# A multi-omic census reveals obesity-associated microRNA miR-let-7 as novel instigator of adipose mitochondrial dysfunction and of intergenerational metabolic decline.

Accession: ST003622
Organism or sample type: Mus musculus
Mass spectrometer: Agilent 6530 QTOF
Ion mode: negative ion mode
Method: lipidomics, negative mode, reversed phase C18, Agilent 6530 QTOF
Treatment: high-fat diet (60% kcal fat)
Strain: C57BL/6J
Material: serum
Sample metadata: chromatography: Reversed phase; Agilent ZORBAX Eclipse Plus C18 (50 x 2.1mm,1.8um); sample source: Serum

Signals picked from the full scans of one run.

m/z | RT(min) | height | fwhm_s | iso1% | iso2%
134.052 | 8.48 | 1.1e3 | 3 | - | -
482.148 | 8.50 | 1.1e3 | 10 | - | -
305.216 | 8.52 | 1.8e3 | 4 | - | -
223.144 | 8.52 | 2.5e3 | 15 | - | -
321.007 | 8.52 | 1.5e3 | 2 | - | -
202.034 | 8.53 | 1.5e3 | 15 | - | -
684.981 | 8.53 | 1.3e3 | 40 | - | -
485.010 | 8.55 | 1.5e3 | 33 | - | -
499.036 | 8.55 | 1.1e3 | 34 | - | -
423.135 | 8.56 | 1.2e3 | 5 | - | -
159.080 | 8.56 | 1.7e3 | 19 | - | -
337.232 | 8.56 | 1.3e3 | 12 | - | -
233.031 | 8.56 | 1.3e3 | 3 | - | -
311.171 | 8.57 | 1.2e3 | 19 | - | -
225.016 | 8.58 | 1.7e3 | 8 | - | -
146.975 | 8.58 | 1.3e3 | 36 | - | -
269.248 | 8.58 | 1.2e3 | 14 | - | -
269.091 | 8.59 | 1.8e3 | 4 | - | -
608.993 | 8.59 | 1.4e3 | 58 | - | -
288.015 | 8.59 | 1.4e3 | 5 | - | -
307.029 | 8.59 | 1.2e3 | 39 | - | -
155.009 | 8.60 | 2.2e3 | 7 | - | -
489.290 | 8.60 | 1.5e3 | 6 | - | -
340.130 | 8.60 | 1.4e3 | 21 | - | -
482.154 | 8.61 | 1.2e3 | 23 | - | -
335.037 | 8.61 | 1.7e3 | 16 | - | -
1040.808 | 8.62 | 2.3e3 | 7 | - | -
113.992 | 8.63 | 1.9e3 | 88 | - | -
174.005 | 8.63 | 1.7e3 | 139 | - | -
221.003 | 8.63 | 1.7e3 | 25 | - | -
745.003 | 8.63 | 1.1e3 | 9 | - | -
307.025 | 8.65 | 1.1e3 | 4 | - | -
1041.809 | 8.66 | 1.5e3 | 7 | - | -
288.028 | 8.66 | 1.3e3 | 3 | - | -
340.125 | 8.66 | 1.2e3 | 3 | - | -
401.136 | 8.66 | 1.1e3 | 3 | - | -
179.060 | 8.66 | 1.7e3 | 43 | - | -
202.033 | 8.66 | 1.1e3 | 10 | - | -
867.003 | 8.66 | 1.1e3 | 5 | - | -
764.639 | 8.67 | 3.0e3 | 7 | 61 | -
713.645 | 8.67 | 2.4e3 | 6 | - | -
1016.806 | 8.67 | 1.8e3 | 8 | 68 | -
382.018 | 8.67 | 1.7e3 | 7 | - | -
101.005 | 8.68 | 2.3e3 | 45 | - | -
725.681 | 8.68 | 2.1e3 | 9 | - | -
688.621 | 8.69 | 2.1e3 | 6 | 44 | -
687.625 | 8.69 | 2.0e3 | 7 | - | -
692.657 | 8.69 | 1.8e3 | 12 | 61 | -
983.002 | 8.69 | 1.4e3 | 4 | - | -
650.647 | 8.69 | 1.3e3 | 9 | - | -
181.073 | 8.69 | 1.1e3 | 2 | - | -
755.694 | 8.70 | 2.2e3 | 9 | - | -
523.005 | 8.70 | 1.3e3 | 38 | - | -
714.644 | 8.70 | 1.3e3 | 7 | - | -
808.664 | 8.71 | 2.5e3 | 8 | 45 | -
223.144 | 8.71 | 2.4e3 | 9 | - | -
780.706 | 8.71 | 2.0e3 | 11 | 56 | -
730.648 | 8.71 | 1.9e3 | 8 | 49 | 51
1042.820 | 8.71 | 1.6e3 | 11 | 55 | -
447.036 | 8.71 | 1.4e3 | 8 | - | -
337.236 | 8.71 | 1.3e3 | 3 | - | -
694.670 | 8.72 | 3.2e3 | 9 | 49 | -
291.202 | 8.72 | 1.9e3 | 38 | - | -
98.943 | 8.72 | 1.5e3 | 46 | - | -
520.969 | 8.72 | 1.3e3 | 19 | - | -
282.255 | 8.73 | 1.7e3 | 125 | - | -
253.035 | 8.73 | 1.7e3 | 23 | - | -
756.678 | 8.73 | 1.3e3 | 8 | - | -
722.667 | 8.74 | 2.9e3 | 12 | - | -
240.099 | 8.74 | 1.2e3 | 11 | - | -
447.027 | 8.75 | 1.5e3 | 11 | - | -
757.669 | 8.75 | 1.4e3 | 11 | - | -
240.983 | 8.75 | 1.4e3 | 29 | - | -
1018.820 | 8.75 | 1.2e3 | 9 | - | -
422.134 | 8.76 | 2.6e3 | 27 | - | -
956.978 | 8.76 | 1.7e3 | 18 | - | -
423.139 | 8.76 | 1.3e3 | 12 | - | -
365.034 | 8.76 | 1.8e3 | 24 | - | -
417.038 | 8.76 | 1.6e3 | 42 | - | -
698.627 | 8.76 | 1.3e3 | 13 | - | -
138.025 | 8.76 | 1.1e3 | 9 | - | -
203.031 | 8.77 | 1.6e3 | 33 | - | -
723.670 | 8.78 | 1.5e3 | 12 | - | -
225.023 | 8.78 | 1.4e3 | 6 | - | -
383.175 | 8.78 | 1.1e3 | 40 | - | -
181.071 | 8.78 | 1.1e3 | 7 | - | -
421.164 | 8.79 | 1.6e3 | 4 | - | -
221.002 | 8.79 | 1.5e3 | 15 | - | -
197.053 | 8.80 | 2.2e3 | 35 | - | -
376.104 | 8.81 | 2.3e3 | 57 | - | -
421.159 | 8.81 | 2.0e3 | 116 | - | -
365.031 | 8.81 | 1.6e3 | 5 | - | -
321.004 | 8.81 | 2.1e3 | 20 | - | -
238.999 | 8.81 | 1.2e3 | 7 | - | -
171.100 | 8.81 | 1.2e3 | 15 | - | -
307.029 | 8.82 | 1.3e3 | 6 | - | -
367.002 | 8.82 | 1.3e3 | 8 | - | -
219.009 | 8.83 | 1.4e3 | 18 | - | -
159.080 | 8.84 | 1.8e3 | 3 | - | -
274.966 | 8.85 | 1.1e3 | 45 | - | -
367.008 | 8.85 | 1.1e3 | 3 | - | -
209.008 | 8.87 | 2.8e3 | 150 | - | -
464.018 | 8.87 | 2.1e3 | 78 | - | -
335.038 | 8.87 | 1.8e3 | 7 | - | -
227.204 | 8.88 | 1.2e3 | 27 | - | -
423.145 | 8.89 | 1.2e3 | 7 | - | -
217.126 | 8.90 | 2.7e3 | 10 | - | -
101.006 | 8.90 | 2.3e3 | 8 | - | -
485.011 | 8.90 | 1.6e3 | 17 | - | -
233.034 | 8.90 | 1.4e3 | 9 | - | -
397.229 | 8.90 | 1.3e3 | 79 | - | -
155.004 | 8.91 | 2.8e3 | 31 | - | -
311.171 | 8.91 | 1.2e3 | 15 | - | -
202.033 | 8.92 | 1.3e3 | 12 | - | -
138.022 | 8.92 | 1.1e3 | 5 | - | -
301.012 | 8.93 | 1.4e3 | 24 | - | -
146.975 | 8.93 | 1.1e3 | 11 | - | -
852.693 | 8.95 | 1.4e3 | 8 | 67 | -
465.015 | 8.95 | 1.2e3 | 51 | - | -
307.027 | 8.95 | 1.1e3 | 8 | - | -
367.002 | 8.95 | 1.4e3 | 15 | - | -
381.231 | 8.95 | 1.1e3 | 9 | - | -
768.707 | 8.96 | 1.6e3 | 11 | - | -
299.147 | 8.96 | 1.4e3 | 4 | - | -
179.061 | 8.96 | 1.2e3 | 5 | - | -
195.085 | 8.97 | 1.4e3 | 8 | - | -
774.675 | 8.97 | 1.4e3 | 8 | - | -
160.063 | 8.97 | 1.1e3 | 24 | - | -
291.203 | 8.98 | 1.6e3 | 13 | - | -
423.137 | 8.98 | 1.5e3 | 7 | - | -
706.673 | 8.98 | 1.1e3 | 8 | - | -
223.143 | 8.99 | 2.7e3 | 4 | - | -
341.113 | 8.99 | 2.0e3 | 90 | - | -
725.682 | 8.99 | 1.3e3 | 13 | - | -
233.035 | 8.99 | 1.2e3 | 2 | - | -
389.293 | 9.00 | 2.0e3 | 124 | - | -
159.080 | 9.00 | 1.7e3 | 5 | - | -
708.678 | 9.00 | 1.5e3 | 11 | 58 | -
335.035 | 9.01 | 1.7e3 | 7 | - | -
489.285 | 9.01 | 1.6e3 | 101 | 39 | -
226.000 | 9.01 | 1.1e3 | 19 | - | -
225.018 | 9.02 | 1.6e3 | 14 | - | -
485.011 | 9.02 | 1.5e3 | 8 | - | -
221.005 | 9.02 | 1.4e3 | 3 | - | -
401.139 | 9.02 | 1.3e3 | 19 | - | -
833.011 | 9.02 | 1.2e3 | 43 | - | -
284.993 | 9.02 | 1.1e3 | 6 | - | -
523.007 | 9.03 | 1.3e3 | 16 | - | -
155.032 | 9.04 | 1.5e3 | 5 | - | -
171.098 | 9.04 | 1.1e3 | 4 | - | -
454.121 | 9.05 | 1.6e3 | 54 | - | -
403.123 | 9.05 | 1.3e3 | 71 | - | -
113.074 | 9.05 | 2.7e3 | 18 | - | -
155.004 | 9.06 | 2.5e3 | 37 | - | -
288.019 | 9.06 | 1.7e3 | 7 | - | -
736.682 | 9.07 | 1.8e3 | 11 | 60 | -
239.000 | 9.07 | 1.2e3 | 6 | - | -
478.993 | 9.08 | 1.3e3 | 35 | - | -
745.001 | 9.08 | 1.2e3 | 8 | - | -
101.005 | 9.09 | 2.4e3 | 14 | - | -
441.002 | 9.09 | 1.9e3 | 80 | - | -
151.002 | 9.09 | 1.6e3 | 126 | - | -
240.099 | 9.09 | 1.5e3 | 15 | - | -
288.016 | 9.09 | 1.4e3 | 8 | - | -
423.141 | 9.09 | 1.3e3 | 8 | - | -
649.020 | 9.09 | 1.2e3 | 4 | - | -
499.038 | 9.09 | 1.2e3 | 20 | - | -
403.007 | 9.10 | 2.2e3 | 55 | - | -
269.249 | 9.10 | 1.3e3 | 11 | - | -
605.007 | 9.10 | 1.2e3 | 17 | - | -
138.024 | 9.10 | 1.2e3 | 18 | - | -
305.218 | 9.10 | 2.5e3 | 80 | - | -
146.975 | 9.10 | 1.1e3 | 4 | - | -
181.074 | 9.11 | 1.3e3 | 23 | - | -
387.195 | 9.11 | 1.2e3 | 3 | - | -
233.034 | 9.11 | 1.2e3 | 30 | - | -
299.148 | 9.12 | 1.4e3 | 6 | - | -
202.989 | 9.12 | 1.2e3 | 20 | - | -
505.000 | 9.13 | 1.7e3 | 7 | - | -
687.008 | 9.13 | 1.1e3 | 23 | - | -
160.060 | 9.14 | 1.2e3 | 8 | - | -
321.005 | 9.14 | 2.4e3 | 22 | - | -
240.984 | 9.14 | 1.5e3 | 2 | - | -
282.977 | 9.14 | 1.1e3 | 17 | - | -
219.007 | 9.15 | 1.7e3 | 9 | - | -
423.134 | 9.16 | 1.4e3 | 6 | - | -
171.102 | 9.16 | 1.1e3 | 8 | - | -
134.049 | 9.17 | 1.2e3 | 35 | - | -
283.035 | 9.18 | 2.7e3 | 54 | - | -
221.004 | 9.18 | 1.6e3 | 6 | - | -
430.159 | 9.18 | 1.2e3 | 63 | - | -
422.998 | 9.18 | 1.2e3 | 36 | - | -
282.258 | 9.19 | 1.4e3 | 7 | - | -
297.087 | 9.19 | 1.6e3 | 43 | - | -
202.036 | 9.19 | 1.4e3 | 7 | - | -
753.716 | 9.19 | 1.4e3 | 10 | - | -
169.064 | 9.19 | 1.2e3 | 4 | - | -
203.106 | 9.19 | 1.1e3 | 4 | - | -
209.008 | 9.20 | 2.9e3 | 26 | - | -
203.031 | 9.20 | 1.5e3 | 20 | - | -
311.170 | 9.20 | 1.3e3 | 20 | - | -
401.135 | 9.20 | 1.2e3 | 5 | - | -
128.037 | 9.20 | 1.1e3 | 19 | - | -
454.120 | 9.21 | 1.6e3 | 93 | - | -
367.007 | 9.21 | 1.3e3 | 5 | - | -
752.713 | 9.22 | 2.8e3 | 7 | - | -
113.074 | 9.22 | 2.6e3 | 14 | - | -
253.035 | 9.22 | 2.0e3 | 51 | - | -
447.034 | 9.22 | 1.7e3 | 24 | - | -
195.082 | 9.22 | 1.4e3 | 3 | - | -
325.187 | 9.22 | 1.1e3 | 15 | - | -
305.220 | 9.23 | 2.3e3 | 5 | - | -
739.701 | 9.23 | 1.6e3 | 9 | - | -
234.979 | 9.23 | 1.1e3 | 9 | - | -
423.143 | 9.24 | 1.4e3 | 7 | - | -
720.687 | 9.24 | 1.3e3 | 8 | 64 | -
826.991 | 9.24 | 1.3e3 | 3 | - | -
303.003 | 9.24 | 1.1e3 | 41 | - | -
716.040 | 9.24 | 1.1e3 | 25 | - | -
782.724 | 9.24 | 2.8e3 | 10 | 60 | 31
722.702 | 9.24 | 2.1e3 | 10 | - | -
602.977 | 9.24 | 1.3e3 | 62 | - | -
836.699 | 9.25 | 1.6e3 | 7 | 57 | -
202.033 | 9.25 | 1.4e3 | 14 | - | -
337.232 | 9.25 | 1.4e3 | 63 | - | -
478.988 | 9.25 | 1.2e3 | 7 | - | -
365.034 | 9.26 | 1.7e3 | 23 | - | -
367.001 | 9.26 | 1.4e3 | 5 | - | -
396.988 | 9.26 | 1.3e3 | 43 | - | -
217.125 | 9.27 | 2.7e3 | 13 | - | -
223.145 | 9.27 | 2.6e3 | 4 | - | -
808.736 | 9.27 | 1.6e3 | 9 | 70 | -
438.972 | 9.27 | 1.5e3 | 44 | - | -
352.215 | 9.27 | 1.2e3 | 37 | - | -
723.705 | 9.27 | 1.2e3 | 9 | - | -
159.115 | 9.27 | 1.1e3 | 3 | - | -
485.010 | 9.28 | 1.9e3 | 21 | - | -
219.010 | 9.28 | 1.5e3 | 9 | - | -
520.970 | 9.28 | 1.4e3 | 21 | - | -
758.677 | 9.28 | 1.3e3 | 10 | 60 | -
560.995 | 9.28 | 1.1e3 | 24 | - | -
403.008 | 9.29 | 2.3e3 | 12 | - | -
101.008 | 9.29 | 2.2e3 | 9 | - | -
179.059 | 9.29 | 1.7e3 | 24 | - | -
447.034 | 9.29 | 1.6e3 | 4 | - | -
309.177 | 9.30 | 2.4e3 | 48 | - | -
269.093 | 9.30 | 1.8e3 | 3 | - | -
471.029 | 9.30 | 1.1e3 | 22 | - | -
531.003 | 9.31 | 2.0e3 | 91 | - | -
225.017 | 9.31 | 1.5e3 | 14 | - | -
181.071 | 9.31 | 1.2e3 | 4 | - | -
288.025 | 9.32 | 1.5e3 | 3 | - | -
478.992 | 9.32 | 1.4e3 | 15 | - | -
146.972 | 9.32 | 1.2e3 | 16 | - | -
171.098 | 9.32 | 1.1e3 | 2 | - | -
155.008 | 9.33 | 2.3e3 | 6 | - | -
221.002 | 9.33 | 1.9e3 | 45 | - | -
146.976 | 9.33 | 1.1e3 | 5 | - | -
602.982 | 9.34 | 1.2e3 | 10 | - | -
379.087 | 9.34 | 1.1e3 | 6 | - | -
642.998 | 9.34 | 1.4e3 | 55 | - | -
605.001 | 9.35 | 1.3e3 | 11 | - | -
792.025 | 9.35 | 1.1e3 | 28 | - | -
321.005 | 9.36 | 2.4e3 | 11 | - | -
374.025 | 9.36 | 1.3e3 | 9 | - | -
130.949 | 9.37 | 1.2e3 | 6 | - | -
364.980 | 9.37 | 1.1e3 | 4 | - | -
319.235 | 9.37 | 1.1e3 | 6 | - | -
375.181 | 9.38 | 1.5e3 | 60 | - | -
389.029 | 9.38 | 1.2e3 | 19 | - | -
239.003 | 9.38 | 1.1e3 | 8 | - | -
217.127 | 9.39 | 2.5e3 | 3 | - | -
227.204 | 9.39 | 1.3e3 | 22 | - | -
382.131 | 9.39 | 1.1e3 | 7 | - | -
101.004 | 9.39 | 2.3e3 | 19 | - | -
179.059 | 9.39 | 1.5e3 | 4 | - | -
423.141 | 9.39 | 1.4e3 | 3 | - | -
499.036 | 9.39 | 1.3e3 | 15 | - | -
202.038 | 9.40 | 1.4e3 | 5 | - | -
238.999 | 9.41 | 1.7e3 | 6 | - | -
288.014 | 9.41 | 1.6e3 | 2 | - | -
307.030 | 9.41 | 1.5e3 | 39 | - | -
219.009 | 9.42 | 1.7e3 | 29 | - | -
179.062 | 9.42 | 1.5e3 | 17 | - | -
383.176 | 9.42 | 1.3e3 | 33 | - | -
202.034 | 9.42 | 1.2e3 | 7 | - | -
523.005 | 9.43 | 1.7e3 | 25 | - | -
240.981 | 9.43 | 1.5e3 | 21 | - | -
602.978 | 9.43 | 1.5e3 | 42 | - | -
375.184 | 9.43 | 1.4e3 | 11 | - | -
499.172 | 9.43 | 1.3e3 | 55 | - | -
282.975 | 9.43 | 1.1e3 | 5 | - | -
611.312 | 9.43 | 1.7e3 | 81 | - | -
390.005 | 9.43 | 1.1e3 | 34 | - | -
325.185 | 9.43 | 1.1e3 | 4 | - | -
321.008 | 9.44 | 1.9e3 | 5 | - | -
356.969 | 9.45 | 1.5e3 | 88 | - | -
766.729 | 9.46 | 2.6e3 | 7 | - | -
197.053 | 9.46 | 2.3e3 | 39 | - | -
335.037 | 9.46 | 2.2e3 | 24 | - | -
203.032 | 9.46 | 1.5e3 | 6 | - | -
353.206 | 9.48 | 1.6e3 | 59 | - | -
269.247 | 9.48 | 1.2e3 | 14 | - | -
239.005 | 9.48 | 1.1e3 | 2 | - | -
240.101 | 9.49 | 1.4e3 | 14 | - | -
767.732 | 9.49 | 1.3e3 | 11 | - | -
182.992 | 9.49 | 1.1e3 | 11 | - | -
796.739 | 9.50 | 1.6e3 | 7 | - | -
581.039 | 9.50 | 1.2e3 | 4 | - | -
438.971 | 9.52 | 1.5e3 | 18 | - | -
736.712 | 9.52 | 1.2e3 | 10 | 54 | -
325.185 | 9.52 | 1.1e3 | 6 | - | -
417.038 | 9.53 | 1.6e3 | 41 | - | -
389.295 | 9.53 | 1.6e3 | 6 | - | -
376.105 | 9.53 | 2.0e3 | 27 | - | -
634.040 | 9.53 | 1.6e3 | 46 | - | -
352.218 | 9.53 | 1.2e3 | 7 | - | -
160.062 | 9.54 | 1.2e3 | 2 | - | -
449.003 | 9.55 | 2.5e3 | 141 | - | -
684.980 | 9.55 | 1.6e3 | 38 | - | -
383.178 | 9.56 | 1.2e3 | 8 | - | -
390.011 | 9.56 | 1.1e3 | 5 | - | -
499.030 | 9.57 | 1.2e3 | 5 | - | -
731.007 | 9.58 | 1.2e3 | 5 | - | -
156.031 | 9.58 | 1.1e3 | 14 | - | -
526.991 | 9.59 | 2.0e3 | 73 | - | -
311.172 | 9.60 | 1.3e3 | 19 | - | -
642.995 | 9.60 | 1.2e3 | 16 | - | -
744.999 | 9.61 | 1.1e3 | 13 | - | -
303.002 | 9.61 | 1.1e3 | 22 | - | -
276.995 | 9.62 | 3.1e3 | 162 | - | -
155.004 | 9.62 | 2.4e3 | 3 | - | -
364.979 | 9.62 | 1.4e3 | 20 | - | -
375.179 | 9.62 | 1.3e3 | 13 | - | -
499.035 | 9.62 | 1.2e3 | 3 | - | -
983.006 | 9.63 | 1.5e3 | 82 | - | -
533.532 | 9.63 | 1.2e3 | 6 | - | -
202.034 | 9.63 | 1.5e3 | 6 | - | -
159.113 | 9.63 | 1.1e3 | 10 | - | -
217.126 | 9.64 | 2.6e3 | 7 | - | -
531.002 | 9.64 | 1.9e3 | 8 | - | -
520.911 | 9.64 | 1.3e3 | 5 | - | -
225.020 | 9.65 | 1.8e3 | 3 | - | -
520.965 | 9.65 | 1.3e3 | 5 | - | -
423.139 | 9.66 | 1.4e3 | 19 | - | -
179.060 | 9.67 | 1.8e3 | 82 | - | -
401.133 | 9.67 | 1.4e3 | 8 | - | -
687.007 | 9.67 | 1.2e3 | 41 | - | -
240.101 | 9.67 | 1.3e3 | 15 | - | -
365.033 | 9.68 | 1.9e3 | 34 | - | -
142.119 | 9.68 | 1.2e3 | 8 | - | -
98.943 | 9.69 | 1.5e3 | 29 | - | -
239.004 | 9.69 | 1.4e3 | 8 | - | -
195.085 | 9.69 | 1.3e3 | 8 | - | -
403.123 | 9.70 | 1.3e3 | 6 | - | -
212.099 | 9.70 | 1.2e3 | 4 | - | -
202.990 | 9.70 | 1.1e3 | 3 | - | -
101.003 | 9.71 | 2.3e3 | 13 | - | -
376.105 | 9.71 | 1.9e3 | 24 | - | -
529.029 | 9.71 | 1.3e3 | 3 | - | -
146.973 | 9.71 | 1.2e3 | 19 | - | -
499.038 | 9.72 | 1.2e3 | 4 | - | -
288.020 | 9.72 | 1.8e3 | 8 | - | -
284.992 | 9.72 | 1.3e3 | 12 | - | -
390.012 | 9.72 | 1.1e3 | 6 | - | -
203.030 | 9.73 | 1.6e3 | 31 | - | -
421.155 | 9.73 | 1.6e3 | 4 | - | -
766.730 | 9.74 | 2.4e3 | 9 | 49 | -
605.005 | 9.74 | 1.7e3 | 31 | - | -
608.997 | 9.74 | 1.6e3 | 3 | - | -
864.724 | 9.74 | 1.2e3 | 5 | - | -
155.031 | 9.75 | 1.7e3 | 3 | - | -
171.100 | 9.75 | 1.1e3 | 5 | - | -
750.734 | 9.76 | 1.8e3 | 9 | - | -
280.981 | 9.77 | 3.1e3 | 5 | - | -
134.050 | 9.77 | 1.2e3 | 14 | - | -
269.092 | 9.77 | 2.3e3 | 55 | - | -
367.004 | 9.77 | 1.6e3 | 33 | - | -
198.978 | 9.77 | 1.5e3 | 94 | - | -
307.030 | 9.78 | 1.6e3 | 32 | - | -
364.977 | 9.78 | 1.4e3 | 3 | - | -
181.074 | 9.78 | 1.3e3 | 16 | - | -
430.158 | 9.78 | 1.2e3 | 31 | - | -
751.738 | 9.78 | 1.1e3 | 9 | - | -
810.755 | 9.79 | 2.4e3 | 8 | 57 | 29
159.080 | 9.79 | 1.9e3 | 35 | - | -
283.035 | 9.80 | 2.9e3 | 30 | - | -
225.023 | 9.80 | 1.8e3 | 10 | - | -
325.186 | 9.80 | 1.2e3 | 24 | - | -
311.173 | 9.81 | 1.2e3 | 4 | - | -
195.083 | 9.81 | 1.2e3 | 4 | - | -
305.218 | 9.82 | 2.8e3 | 45 | - | -
441.005 | 9.82 | 1.8e3 | 6 | - | -
240.980 | 9.82 | 1.6e3 | 4 | - | -
375.184 | 9.82 | 1.3e3 | 8 | - | -
826.996 | 9.82 | 1.1e3 | 18 | - | -
775.615 | 9.82 | 1.1e3 | 31 | - | -
221.005 | 9.82 | 1.5e3 | 5 | - | -
390.004 | 9.82 | 1.4e3 | 16 | - | -
202.036 | 9.82 | 1.4e3 | 4 | - | -
